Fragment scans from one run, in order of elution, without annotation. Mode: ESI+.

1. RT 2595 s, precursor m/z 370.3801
> 10 % | 352.3582
≤ 10 % | 102.0916 111.1167 142.1217 195.0361 201.9618 277.0276 314.1924 328.0800 340.3547 342.3740

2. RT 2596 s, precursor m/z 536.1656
> 10 % | 149.0451 167.0556 281.0515 299.0622 344.9768 359.0290 415.0371
≤ 10 % | 95.0858 221.0848 223.0638 239.0953 326.9665 341.0178 503.1084

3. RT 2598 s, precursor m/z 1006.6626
> 10 % | 599.4760 709.3040 731.6006 747.4766 765.3547 820.8516 821.5375
≤ 10 % | 653.3046 675.4244 708.0400 712.0190 764.0437 803.5728 822.3904 856.7002 877.4663 988.7107

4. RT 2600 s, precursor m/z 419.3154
> 10 % | 85.1017 127.0445 275.0734 293.1449
≤ 10 % | 71.0471 148.9666 401.3411

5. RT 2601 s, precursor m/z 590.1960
> 10 % | 133.0861 165.0903 291.2321 311.2574 394.1910 395.1946 590.1944
≤ 10 % | 97.9804 105.9581 106.8988 177.1118 192.0332 247.2030 280.1654 339.6682 358.1033

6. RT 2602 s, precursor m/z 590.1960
> 10 % | 280.1699 311.2059 571.5124 572.5200 573.4343
≤ 10 % | 278.2830 394.2114 531.9902 554.6495

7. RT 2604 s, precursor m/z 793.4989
> 10 % | 431.1859 457.2563 483.2745
≤ 10 % | 337.3214 359.2681 455.2394 459.2887 775.5784

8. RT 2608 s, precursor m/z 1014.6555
> 10 % | 510.5520 528.5251 690.6332 852.7289 996.7733
≤ 10 % | 529.3459 574.4098 682.7737 689.2200 838.3151 851.9912 929.6205 951.6455 954.5874 979.9070 985.1705 987.8604

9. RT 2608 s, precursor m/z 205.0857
> 10 % | 68.0702 102.1298 133.9836 145.1826 147.0964 149.1385 150.0879 163.2020 175.8712 187.1519
≤ 10 % | 116.1365 128.0338 135.1676 148.1402 159.8546 179.0445 188.2057 193.2025

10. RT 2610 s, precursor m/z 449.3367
> 10 % | 389.3258 413.4506 431.3535 432.3670 433.1132
≤ 10 % | 165.1950 289.1322 295.1880 355.3194 361.3462 373.4475 390.1293 391.3599 393.2770 403.2553 405.3705 414.3015 441.1940

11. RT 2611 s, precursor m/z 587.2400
> 10 % | 211.1847 569.5883 570.3436
≤ 10 % | 339.9055 341.9514 457.3235 527.1216 568.3068

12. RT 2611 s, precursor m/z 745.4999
> 10 % | 120.9663 184.0736 185.0774 463.2206
≤ 10 % | 285.2428 286.2471 287.2477 339.2890 340.2924 341.2946 406.2044 460.2522 461.2547 604.5453

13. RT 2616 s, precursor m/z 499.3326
> 10 % | 387.2090 443.2716 499.3343

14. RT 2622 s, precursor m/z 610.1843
> 10 % | 149.0451 221.0845 239.0951 281.0514 285.0100 299.0621 355.0703 400.9851
≤ 10 % | 167.0556 225.0431 266.9996 344.9771 415.0368 418.9958

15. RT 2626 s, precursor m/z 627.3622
> 10 % | 221.0971 309.1246 325.1500 429.2657 505.2624
≤ 10 % | 167.0407 193.0920 233.1427 297.1574 311.1186 323.2148 427.2007 549.2740 609.5544

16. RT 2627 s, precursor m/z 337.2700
> 10 % | 81.0240 95.0786 109.1089 123.1526 137.0823 147.1258 151.1419 161.1298 163.1952 165.1187 175.1718 245.1939 263.2456 319.2702 337.2714
≤ 10 % | 135.1576 149.0769 193.1585

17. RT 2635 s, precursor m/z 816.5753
> 10 % | 462.2651 631.6006 816.5702
≤ 10 % | 461.2159 632.3240 798.5747 799.6018

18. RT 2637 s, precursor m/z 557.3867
> 10 % | 251.2540 353.2429 371.2521 372.2861 411.3419 419.2849 427.2909 455.3970 497.2812 499.3272 501.4017 513.3983 515.3558 522.2650 538.8592 539.5316 540.4242 548.9760

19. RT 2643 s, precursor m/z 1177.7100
> 10 % | 884.6096 885.6116 886.6141 1133.7206
≤ 10 % | 1177.7128

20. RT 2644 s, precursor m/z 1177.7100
> 10 % | 884.7039 885.6863 886.6912
≤ 10 % | 1159.8831

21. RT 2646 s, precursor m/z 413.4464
> 10 % | 171.0057 189.0158 301.1413 302.1439
≤ 10 % | 95.0858 101.0602 111.0435 129.0542 146.0267 174.9707 264.2244 283.2780 324.3270 354.6528 366.4040 377.3114

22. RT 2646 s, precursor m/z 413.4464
> 10 % | 123.0801 255.2259 269.2809 301.1915 313.1985 325.3499 339.2408 353.2940 357.2006 395.3391 396.3637 397.2295
≤ 10 % | 245.2152 297.2556 309.2293 311.1951 367.2582 369.3489

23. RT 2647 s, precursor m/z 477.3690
> 10 % | 403.3526 417.4413 419.4084 459.4142 460.3631
≤ 10 % | 208.1976 307.7697 311.2106 314.2910 370.2430 371.3163 389.3082 392.9714 421.3003 431.4415 441.3372 442.2875 443.2773

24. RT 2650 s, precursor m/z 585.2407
> 10 % | 211.1191 339.9725 568.1191
≤ 10 % | 371.2628 566.7022

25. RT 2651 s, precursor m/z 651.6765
> 10 % | 184.0737 185.0773 326.3430 539.2563 595.3199
≤ 10 % | 132.8604 136.8172 226.9385 306.1480 306.1703 316.3527 320.9406 343.2174 405.4024 436.2102 436.2630

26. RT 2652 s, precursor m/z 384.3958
> 10 % | 255.2444 324.3632 339.4197 367.3113 368.3093
≤ 10 % | 137.1229 217.1366 259.1672 273.1682 281.1059 297.3409 323.2036 325.2882 327.2840 329.3811 343.3136 353.2753 357.3256

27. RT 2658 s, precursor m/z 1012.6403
> 10 % | 508.4571 884.7738 927.6239 976.8757 994.7452 995.7295
≤ 10 % | 426.3653 616.4520 670.5422 730.1653 830.6278 923.8047 952.6445 953.7686 957.2997 959.3312 977.4956 1005.0175

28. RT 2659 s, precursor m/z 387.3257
> 10 % | 173.0619 201.0950 369.3625 370.4032
≤ 10 % | 217.2517 219.2013 243.2114 267.2916 331.2600

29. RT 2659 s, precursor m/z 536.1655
> 10 % | 149.0451 167.0557 281.0515 299.0621 344.9769 359.0291 415.0370
≤ 10 % | 221.0847 223.0638 225.0427 239.0950 326.9657 341.0180

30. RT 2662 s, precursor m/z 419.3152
> 10 % | 85.0839 127.1175 149.0038 275.0946 293.1705
≤ 10 % | 297.2117

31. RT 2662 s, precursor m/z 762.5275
> 10 % | 184.0736 185.0772 264.2689
≤ 10 % | 186.0782 502.4960 577.5200

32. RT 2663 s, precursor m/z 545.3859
> 10 % | 293.2195 415.1960 428.7218 471.4151 482.5348 485.3199 487.3479 489.4333 499.4620 509.4113 526.8416 527.4796 528.4241
≤ 10 % | 357.2110 397.2522 414.2325 488.2834 510.2471

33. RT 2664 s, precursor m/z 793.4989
> 10 % | 431.2479 457.2357 483.2377
≤ 10 % | 337.2494 359.3189 455.2416 457.8746 459.2543 775.6736

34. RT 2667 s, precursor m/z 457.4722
> 10 % | 229.2348 325.3508 337.4022 359.3112 360.3803 397.4117 399.4006 401.3984 439.4146 440.4043 441.2308
≤ 10 % | 285.1268 331.2657 398.3976 411.4318 422.2993 438.5154 449.6990

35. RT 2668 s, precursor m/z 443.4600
> 10 % | 97.1007 106.8982 118.1024 123.8364 151.8958 184.9449 196.1569 223.0935 237.1109 262.2355 283.1146 320.7190 324.3275 373.6585 385.3583 387.2086 394.7166 425.3993

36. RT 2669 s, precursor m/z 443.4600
> 10 % | 383.3415 385.4160 387.3427 388.3619 425.3618 426.4087
≤ 10 % | 165.1313 221.1900 223.1797 229.1793 289.3338 311.2375 312.3733 325.1399 355.2859 359.3272 384.1993 407.4971

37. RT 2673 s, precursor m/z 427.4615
> 10 % | 129.0578 185.1750 269.2056 287.3081 297.3165 315.3418 367.2995 369.3073 371.4243 409.4648 410.3721
≤ 10 % | 203.2421 233.2631 255.2831 283.3238 295.2285 343.3161 391.3855

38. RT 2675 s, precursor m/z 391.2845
> 10 % | 113.0547 148.9908 166.9726 261.1762 279.1267 373.3731
≤ 10 % | 260.2293

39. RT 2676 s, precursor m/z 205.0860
> 10 % | 121.1013 134.1182 135.1157 136.0457 159.1176 163.1114 177.0927 187.1114 188.1650 198.2493

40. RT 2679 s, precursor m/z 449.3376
> 10 % | 391.3868 413.3268 431.3996 432.3865
≤ 10 % | 270.3242 291.2042 295.2885 329.2113 347.3561 361.3407 373.2645 385.4362 389.3595 390.2118 393.2851 403.4345 407.3371 433.1858

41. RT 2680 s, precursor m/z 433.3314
> 10 % | 98.9845 149.0237 208.9532 210.9507
≤ 10 % | 109.1022 111.1173 123.1166 313.2718 377.2154

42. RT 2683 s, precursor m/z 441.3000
> 10 % | 301.2719 311.2800 315.1840 357.3255 381.4420 385.3002 405.3767 423.3658 424.2989 432.8265
≤ 10 % | 255.2439 269.3004 283.3548 329.3019 341.2650 383.0271 409.4844 411.4932

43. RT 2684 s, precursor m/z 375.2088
> 10 % | 319.1756 357.3049
≤ 10 % | 239.2036 263.1324

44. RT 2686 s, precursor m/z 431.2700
> 10 % | 318.9639 320.9382 375.2451 413.4464
≤ 10 % | 208.9826 314.3687 333.3316 343.0573

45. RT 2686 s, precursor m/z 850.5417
> 10 % | 117.0700 184.0736 193.1012 194.1038 207.9974 566.2170 763.4642 765.4660 792.4760
≤ 10 % | 106.9021 118.0733 168.8225 311.1083 401.6727 479.1916 484.2386 637.5836 639.2475

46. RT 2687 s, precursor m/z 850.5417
> 10 % | 287.0096 401.3117 566.2808 610.4261 728.5594 763.6245 765.5646 790.6729 791.5951 792.6620 807.2191 832.6400 833.5245
≤ 10 % | 295.0896 402.4314 521.2737 665.6364 718.8367

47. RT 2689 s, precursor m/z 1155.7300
> 10 % | 435.3488 789.6200 791.8268 799.6450 805.6648 980.3494 994.5281 1020.4047 1035.9138 1054.2103 1068.4193 1070.8495 1097.3691 1098.3280 1127.7891 1135.0665 1137.6689 1139.9231

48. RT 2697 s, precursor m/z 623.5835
> 10 % | 286.2153 500.6083 547.6503 567.4173 605.4999
≤ 10 % | 228.1887 563.4649 565.5298 593.4589 606.4806 615.2379

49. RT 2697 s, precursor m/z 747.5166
> 10 % | 184.0735 185.0770 463.2197
≤ 10 % | 465.2360

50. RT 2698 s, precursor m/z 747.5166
> 10 % | 184.0705 184.9689 311.3270 339.4064 463.3148 465.3861 606.7202 649.6918 687.5045 688.7184 689.5593 703.5807 711.5800 728.7328 729.6036 730.6058 738.6051
≤ 10 % | 419.4615

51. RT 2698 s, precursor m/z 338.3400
> 10 % | 246.2974 303.3366 320.2762 321.3270
≤ 10 % | 97.0597 135.0455 149.0998 163.2065 184.2017 212.1849 240.3018 254.2325 264.1493 265.2255 322.3673

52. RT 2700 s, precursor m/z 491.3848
> 10 % | 403.3451 431.4012 433.4717 435.3553 455.4393 473.4268 474.3474
≤ 10 % | 123.1612 321.3354 347.3135 416.7556 417.4991 434.4334 445.4866 447.4972 449.4097 456.2582 483.1981

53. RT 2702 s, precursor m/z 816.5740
> 10 % | 631.6516
≤ 10 % | 184.0906 461.2457 462.3034 798.6090 799.6897

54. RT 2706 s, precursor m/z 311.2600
> 10 % | 81.1040 95.0845 111.1225 121.0579 123.0751 135.0909 137.1082 149.0926 181.2006 219.2413 233.1768 237.2110 275.2615 293.3034
≤ 10 % | 83.1136 163.1887 177.0314 207.1225

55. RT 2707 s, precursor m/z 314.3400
> 10 % | 314.3419
≤ 10 % | 90.0552 296.3315

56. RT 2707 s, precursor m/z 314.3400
> 10 % | 296.3065 297.2397
≤ 10 % | 254.2198 268.2380

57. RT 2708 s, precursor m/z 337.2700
> 10 % | 95.0721 97.1240 109.1212 111.1442 123.0957 151.1116 165.1438 245.2426 263.3094 267.2411 301.3523 319.3127
≤ 10 % | 121.1604 133.1432 137.1404 149.1460 163.1687 193.2234

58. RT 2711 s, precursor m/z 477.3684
> 10 % | 403.1649 417.2186 419.3034 459.3898 460.3117
≤ 10 % | 193.1449 291.3028 329.2484 370.1908 376.1300 393.0762 415.3127 418.3954 420.7980 421.4333 431.3817 433.3438 441.3088

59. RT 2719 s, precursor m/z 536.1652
> 10 % | 149.0451 167.0556 281.0515 299.0622 344.9768 359.0290 415.0371
≤ 10 % | 221.0845 223.0639 225.0433 239.0951 326.9659 341.0183

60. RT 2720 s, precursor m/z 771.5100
> 10 % | 120.9663 184.0735 195.0030 311.2584 312.2620 313.2649 339.2902 340.2933 341.2960 431.2176 432.2213 433.2230 459.2485 460.2523 461.2548 599.5041
≤ 10 % | 334.2442 362.2757

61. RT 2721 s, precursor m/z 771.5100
> 10 % | 431.2195 432.2761 433.2595 459.2777 460.2867 461.2658 599.6107 673.5958 753.5675
≤ 10 % | 312.3807 339.3329 340.2522 461.9556 679.5854 697.5879 712.5350 715.5400 735.6584

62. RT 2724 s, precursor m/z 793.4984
> 10 % | 429.2327 455.2300 457.2450 459.2879 483.3478 485.2885 775.5950
≤ 10 % | 337.2869 359.3558 431.3223

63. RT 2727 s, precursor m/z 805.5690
> 10 % | 283.0238 445.3298 457.2784 469.2940 481.2966 787.5981
≤ 10 % | 429.3362 449.2195 467.3711 495.2640 497.3032 523.4999 545.6398 620.7600 651.5621 731.6228 747.6139 788.6664

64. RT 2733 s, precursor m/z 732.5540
> 10 % | 184.0806 547.5524 714.7357
≤ 10 % | 591.5814 673.5793 674.6510 715.7242

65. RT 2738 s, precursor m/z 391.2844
> 10 % | 71.1011 113.0951 148.9812 166.9680 261.0985 279.1365
≤ 10 % | 363.1570 373.3490 391.2878

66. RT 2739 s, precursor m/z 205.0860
> 10 % | 94.9891 121.0437 144.0325 149.0797 161.0070 162.9944 187.0811
≤ 10 % | 81.0362 87.1231 169.1528 176.9310 198.0150 199.2478

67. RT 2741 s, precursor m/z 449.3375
> 10 % | 391.3050 431.4435 432.3745
≤ 10 % | 109.1469 209.1382 263.2816 291.2331 301.0226 321.3347 323.3363 329.3038 375.2685 389.3002 393.3420 403.3774 413.4171 430.8011 433.2011

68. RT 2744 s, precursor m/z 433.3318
> 10 % | 99.0986 127.0570 141.0732 275.1248 289.0915 293.1251 307.1902 321.0916 322.9679 415.3501
≤ 10 % | 149.0370 279.2867 318.9172 349.3708 416.4294

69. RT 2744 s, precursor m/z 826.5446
> 10 % | 184.0736 207.9976
≤ 10 % | 106.8995 177.0080 181.2163 193.1277 222.0140 338.2819 431.8031 614.2151 619.5659 641.5217 646.9340 698.1843 783.6339

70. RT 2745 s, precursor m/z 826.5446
> 10 % | 184.0563 284.3362 449.3727 473.2321 485.3001 487.3290 501.3052 641.6465 712.5084 739.5854 741.5945 752.6810 766.6310 767.6300 782.8456 808.6417 809.5570 826.5436

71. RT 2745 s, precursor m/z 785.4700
> 10 % | 136.9403 184.0738 185.0774 429.1723 447.1880 457.2033 475.2190 785.4671
≤ 10 % | 207.9983 311.2583 339.2904

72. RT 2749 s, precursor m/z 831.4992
> 10 % | 282.9984 549.5289 571.5277 831.4984
≤ 10 % | 589.5298 757.5084 813.6605

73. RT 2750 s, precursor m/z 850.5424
> 10 % | 399.0734 485.3311 566.3439 568.4664 727.7595 728.5542 730.3154 763.5868 791.6218 792.5947 832.7010 833.6520
≤ 10 % | 339.4023 665.6952 733.4683 764.4056 765.5945 790.4757

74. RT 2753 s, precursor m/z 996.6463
> 10 % | 492.5721 808.6628 816.7009 817.6002 834.6849 877.6012 911.4442 978.7275 979.8302
≤ 10 % | 389.8188 637.5583 640.6826 654.8231 672.7367 768.6964 792.7386 904.5743 943.7115

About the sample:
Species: Homo sapiens
Instrument: LTQ Orbitrap Velos
Study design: Lipidomics of primary human airway epithelial cells infected with recombinant icMERS-CoV or mock-treated, sampled over a 0 to 48 h time course. The design compares infected with time-matched mock cells to define the host lipid response.
Sample: treatment: mock infection; material: primary human airway epithelial cells; time: 0 h; method: lipidomics, positive mode, LC-MS/MS, LTQ Orbitrap Velos; extract: MPLEx chloroform/methanol, lipid phase
Title: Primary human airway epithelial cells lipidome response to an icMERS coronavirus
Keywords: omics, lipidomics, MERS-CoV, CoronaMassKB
